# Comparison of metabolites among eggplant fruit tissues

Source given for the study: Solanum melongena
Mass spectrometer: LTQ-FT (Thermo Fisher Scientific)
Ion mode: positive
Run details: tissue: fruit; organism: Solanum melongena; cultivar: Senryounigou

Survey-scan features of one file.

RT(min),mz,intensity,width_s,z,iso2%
38.76,380.027,9.8e2,138,-,-
38.76,709.446,8.6e2,94,-,-
38.76,834.542,7.8e2,21,-,-
38.80,1120.698,9.9e2,21,-,-
38.85,1120.755,1.7e3,36,-,-
38.85,1124.513,9.9e2,37,-,-
38.85,740.535,8.8e2,24,-,-
38.85,469.342,8.3e2,21,-,-
38.85,810.849,8.2e2,21,-,-
38.85,380.016,6.2e2,24,-,-
38.89,601.334,2.7e3,34,1,-
38.89,1101.638,1.5e3,39,-,-
38.89,583.325,1.4e3,34,-,-
38.89,810.395,1.3e3,50,-,-
38.89,1133.709,8.3e2,18,-,-
38.93,1123.733,1.7e3,24,-,-
38.93,450.270,1.2e3,29,-,-
38.93,744.490,1.2e3,42,-,-
38.98,376.019,1.8e3,29,-,-
38.98,382.029,1.1e3,21,-,-
38.98,449.252,9.3e2,29,-,-
38.98,685.432,8.2e2,24,-,-
38.98,198.185,7.7e2,13,-,-
39.02,1124.555,7.6e2,37,-,-
39.02,709.499,7.6e2,21,-,-
39.02,811.443,7.5e2,42,-,-
39.02,540.594,7.2e2,39,-,-
39.06,541.282,2.1e3,31,-,-
39.06,449.239,5.5e2,34,-,-
39.10,513.319,1.8e3,55,-,-
39.10,466.292,1.5e3,29,-,-
39.10,722.485,1.3e3,105,-,-
39.10,1102.538,1.1e3,122,-,-
39.10,1103.584,6.2e2,26,-,-
39.15,449.266,3.3e3,37,-,-
39.15,739.456,1.3e3,45,-,-
39.15,117.589,8.9e2,45,-,-
39.15,715.531,8.1e2,52,-,-
39.19,810.942,1.5e3,190,-,-
39.19,1494.525,1.4e3,37,-,-
